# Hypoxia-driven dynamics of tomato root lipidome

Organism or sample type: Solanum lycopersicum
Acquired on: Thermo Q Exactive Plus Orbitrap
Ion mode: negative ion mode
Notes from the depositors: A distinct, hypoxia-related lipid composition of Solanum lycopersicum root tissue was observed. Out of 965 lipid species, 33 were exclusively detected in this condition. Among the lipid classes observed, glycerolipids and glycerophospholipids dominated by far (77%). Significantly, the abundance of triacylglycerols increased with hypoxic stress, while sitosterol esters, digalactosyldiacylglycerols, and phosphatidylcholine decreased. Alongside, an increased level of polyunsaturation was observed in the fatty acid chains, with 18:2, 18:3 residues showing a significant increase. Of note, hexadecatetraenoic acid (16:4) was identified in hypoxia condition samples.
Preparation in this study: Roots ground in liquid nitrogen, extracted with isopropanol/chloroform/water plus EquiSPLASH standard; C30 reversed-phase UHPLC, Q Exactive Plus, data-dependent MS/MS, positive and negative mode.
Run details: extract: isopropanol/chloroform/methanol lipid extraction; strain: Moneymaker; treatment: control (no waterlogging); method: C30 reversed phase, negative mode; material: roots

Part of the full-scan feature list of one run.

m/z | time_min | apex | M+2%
144.9781 | 0.50 | 8.4e4 | -
115.9592 | 0.50 | 7.7e4 | -
100.9245 | 0.51 | 3.5e5 | -
144.9174 | 0.51 | 7.6e4 | -
146.9373 | 0.52 | 6.8e4 | -
144.8651 | 0.53 | 7.8e4 | -
100.9245 | 0.54 | 3.7e5 | -
114.9327 | 0.54 | 2.9e5 | -
115.8784 | 0.54 | 7.6e4 | -
195.8101 | 0.56 | 5.9e4 | -
193.9308 | 0.59 | 5.7e4 | -
115.9152 | 0.64 | 7.5e4 | -
158.9770 | 0.64 | 6.7e4 | -
115.9604 | 0.65 | 6.3e4 | -
144.9797 | 0.65 | 5.9e4 | -
115.8798 | 0.65 | 5.9e4 | -
144.8667 | 0.65 | 6.4e4 | -
134.8936 | 0.67 | 3.8e5 | -
100.9245 | 0.68 | 3.5e5 | -
114.9327 | 0.68 | 2.7e5 | -
146.9374 | 0.69 | 6.2e4 | -
144.9173 | 0.70 | 8.5e4 | -
144.9784 | 0.74 | 6.4e4 | -
115.9604 | 0.76 | 5.9e4 | -
130.9277 | 0.76 | 1.7e5 | -
100.9245 | 0.81 | 4.2e5 | -
101.9400 | 0.81 | 2.3e5 | -
117.9177 | 0.83 | 4.4e5 | -
132.8989 | 0.83 | 3.4e5 | -
130.9277 | 0.83 | 2.4e5 | -
137.8906 | 0.83 | 2.4e5 | -
112.9449 | 0.83 | 9.4e4 | -
113.0226 | 0.85 | 2.9e5 | -
183.8970 | 0.85 | 1.5e5 | -
251.8851 | 0.85 | 8.3e4 | -
250.0567 | 0.88 | 4.6e5 | -
111.0074 | 0.88 | 4.5e5 | -
228.9932 | 0.88 | 3.9e5 | -
316.9479 | 0.88 | 3.7e5 | -
150.8859 | 0.88 | 3.3e5 | -
145.0131 | 0.88 | 3.0e5 | -
160.9146 | 0.88 | 3.0e5 | -
301.0713 | 0.88 | 2.6e5 | -
385.1142 | 0.88 | 2.6e5 | -
186.1128 | 0.88 | 2.4e5 | -
623.2396 | 0.88 | 2.3e5 | -
449.1453 | 0.88 | 2.1e5 | -
119.9456 | 0.88 | 1.9e5 | -
350.0979 | 0.88 | 1.8e5 | -
403.1397 | 0.88 | 1.7e5 | -
314.8615 | 0.88 | 1.7e5 | -
659.2170 | 0.88 | 1.7e5 | -
513.1191 | 0.88 | 1.5e5 | -
439.1168 | 0.88 | 1.5e5 | -
338.8671 | 0.88 | 1.4e5 | -
319.0587 | 0.88 | 1.3e5 | -
295.0248 | 0.88 | 1.3e5 | -
669.2455 | 0.88 | 1.2e5 | -
565.1924 | 0.88 | 1.2e5 | -
431.1924 | 0.88 | 1.2e5 | -
188.9145 | 0.88 | 1.1e5 | -
401.1088 | 0.88 | 9.3e4 | -
265.0566 | 0.88 | 9.2e4 | -
248.0926 | 0.88 | 7.6e4 | -
378.1115 | 0.88 | 6.8e4 | -
120.9263 | 0.90 | 4.1e5 | -
332.9219 | 0.90 | 4.0e5 | -
240.9286 | 0.90 | 4.0e5 | -
322.8931 | 0.90 | 3.9e5 | -
345.0748 | 0.90 | 3.7e5 | -
237.0249 | 0.90 | 3.2e5 | -
186.9174 | 0.90 | 3.2e5 | -
112.9454 | 0.90 | 3.2e5 | -
261.1344 | 0.90 | 3.1e5 | -
327.1216 | 0.90 | 2.6e5 | -
282.1136 | 0.90 | 2.6e5 | -
112.9883 | 0.90 | 2.5e5 | -
358.0829 | 0.90 | 2.4e5 | -
131.0337 | 0.90 | 2.4e5 | -
226.0120 | 0.90 | 2.1e5 | -
129.9745 | 0.90 | 2.0e5 | -
299.0904 | 0.90 | 1.9e5 | -
270.8797 | 0.90 | 1.8e5 | -
257.0887 | 0.90 | 1.8e5 | -
374.1246 | 0.90 | 1.7e5 | -
204.0508 | 0.90 | 1.7e5 | -
348.8959 | 0.90 | 1.6e5 | -
329.0875 | 0.90 | 1.5e5 | -
400.9091 | 0.90 | 1.4e5 | -
144.0008 | 0.90 | 1.3e5 | -
555.1647 | 0.90 | 1.2e5 | -
127.0363 | 0.90 | 1.2e5 | -
359.0779 | 0.90 | 1.1e5 | -
287.0541 | 0.90 | 1.1e5 | -
391.1614 | 0.90 | 1.0e5 | -
611.2558 | 0.90 | 1.0e5 | -
225.0611 | 0.90 | 1.0e5 | -
236.0408 | 0.90 | 1.0e5 | -
165.0186 | 0.90 | 9.9e4 | -
173.0445 | 0.90 | 9.4e4 | -
371.1372 | 0.90 | 9.3e4 | -
297.1110 | 0.90 | 9.0e4 | -
347.0714 | 0.90 | 8.3e4 | -
272.8771 | 0.90 | 7.9e4 | -
327.0874 | 0.90 | 7.5e4 | -
113.0594 | 0.90 | 7.0e4 | -
144.0290 | 0.90 | 7.0e4 | -
475.2181 | 0.90 | 6.9e4 | -
279.0887 | 0.90 | 6.2e4 | -
280.9084 | 0.93 | 2.5e5 | -
112.9809 | 0.93 | 2.4e5 | -
212.9204 | 0.93 | 2.1e5 | -
365.1374 | 0.93 | 1.9e5 | -
137.0343 | 0.93 | 1.6e5 | -
163.0239 | 0.93 | 1.6e5 | -
333.1932 | 0.93 | 1.2e5 | -
471.1868 | 0.93 | 1.1e5 | -
296.0824 | 0.93 | 1.1e5 | -
132.8666 | 0.93 | 1.0e5 | -
198.9444 | 0.93 | 8.1e4 | -
403.1613 | 0.93 | 5.9e4 | -
265.1196 | 0.96 | 3.3e5 | -
196.0244 | 0.96 | 2.7e5 | -
234.0698 | 0.96 | 2.6e5 | -
218.0302 | 0.96 | 2.4e5 | -
309.1193 | 0.96 | 2.4e5 | -
410.0751 | 0.96 | 2.3e5 | -
255.0908 | 0.96 | 2.1e5 | -
203.0555 | 0.96 | 1.7e5 | -
143.0338 | 0.96 | 1.1e5 | -
257.0433 | 0.96 | 1.1e5 | -
369.2187 | 0.96 | 7.6e4 | -
317.1146 | 0.96 | 6.9e4 | -
337.1506 | 0.98 | 4.6e5 | -
130.9429 | 0.98 | 4.3e5 | -
167.0340 | 0.98 | 3.9e5 | -
177.0185 | 0.98 | 3.8e5 | -
129.0544 | 0.98 | 3.8e5 | -
479.2135 | 0.98 | 3.5e5 | -
147.0651 | 0.98 | 3.4e5 | -
239.0924 | 0.98 | 3.3e5 | -
214.1443 | 0.98 | 3.1e5 | -
225.1128 | 0.98 | 2.8e5 | -
249.0615 | 0.98 | 2.7e5 | -
215.0920 | 0.98 | 2.6e5 | -
379.1250 | 0.98 | 2.6e5 | -
521.1245 | 0.98 | 2.5e5 | -
232.0824 | 0.98 | 2.5e5 | -
407.1562 | 0.98 | 2.4e5 | -
299.1170 | 0.98 | 2.3e5 | -
197.0812 | 0.98 | 2.2e5 | -
154.0135 | 0.98 | 2.2e5 | -
165.0547 | 0.98 | 2.1e5 | -
270.0564 | 0.98 | 2.1e5 | -
179.0341 | 0.98 | 2.1e5 | -
189.0761 | 0.98 | 2.0e5 | -
203.0919 | 0.98 | 2.0e5 | -
261.9142 | 0.98 | 2.0e5 | -
201.0761 | 0.98 | 1.8e5 | -
231.0871 | 0.98 | 1.8e5 | -
193.0497 | 0.98 | 1.8e5 | -
117.0179 | 0.98 | 1.6e5 | -
253.1081 | 0.98 | 1.6e5 | -
318.0620 | 0.98 | 1.6e5 | -
161.0809 | 0.98 | 1.5e5 | -
379.1614 | 0.98 | 1.5e5 | -
235.0609 | 0.98 | 1.4e5 | -
239.1052 | 0.98 | 1.4e5 | -
237.0765 | 0.98 | 1.4e5 | -
241.1079 | 0.98 | 1.4e5 | -
200.1286 | 0.98 | 1.3e5 | -
145.0396 | 0.98 | 1.3e5 | -
197.0449 | 0.98 | 1.3e5 | -
315.1449 | 0.98 | 1.3e5 | -
346.0761 | 0.98 | 1.2e5 | -
247.1185 | 0.98 | 1.2e5 | -
213.0764 | 0.98 | 1.2e5 | -
172.0606 | 0.98 | 1.2e5 | -
208.0068 | 0.98 | 1.1e5 | -
283.1178 | 0.98 | 1.1e5 | -
112.0027 | 0.98 | 1.1e5 | -
271.1186 | 0.98 | 1.1e5 | -
209.0450 | 0.98 | 1.1e5 | -
198.0402 | 0.98 | 1.1e5 | -
115.0023 | 0.98 | 1.1e5 | -
301.1294 | 0.98 | 1.0e5 | -
260.9163 | 0.98 | 1.0e5 | -
162.0186 | 0.98 | 1.0e5 | -
225.0764 | 0.98 | 1.0e5 | -
164.0343 | 0.98 | 1.0e5 | -
431.2286 | 0.98 | 9.9e4 | -
211.0606 | 0.98 | 9.5e4 | -
233.1026 | 0.98 | 8.1e4 | -
291.1354 | 0.98 | 8.1e4 | -
405.1389 | 0.98 | 8.0e4 | -
245.1030 | 0.98 | 8.0e4 | -
159.0380 | 0.98 | 7.5e4 | -
271.0604 | 0.98 | 7.5e4 | -
153.0546 | 0.98 | 7.3e4 | -
289.1294 | 0.98 | 6.4e4 | -
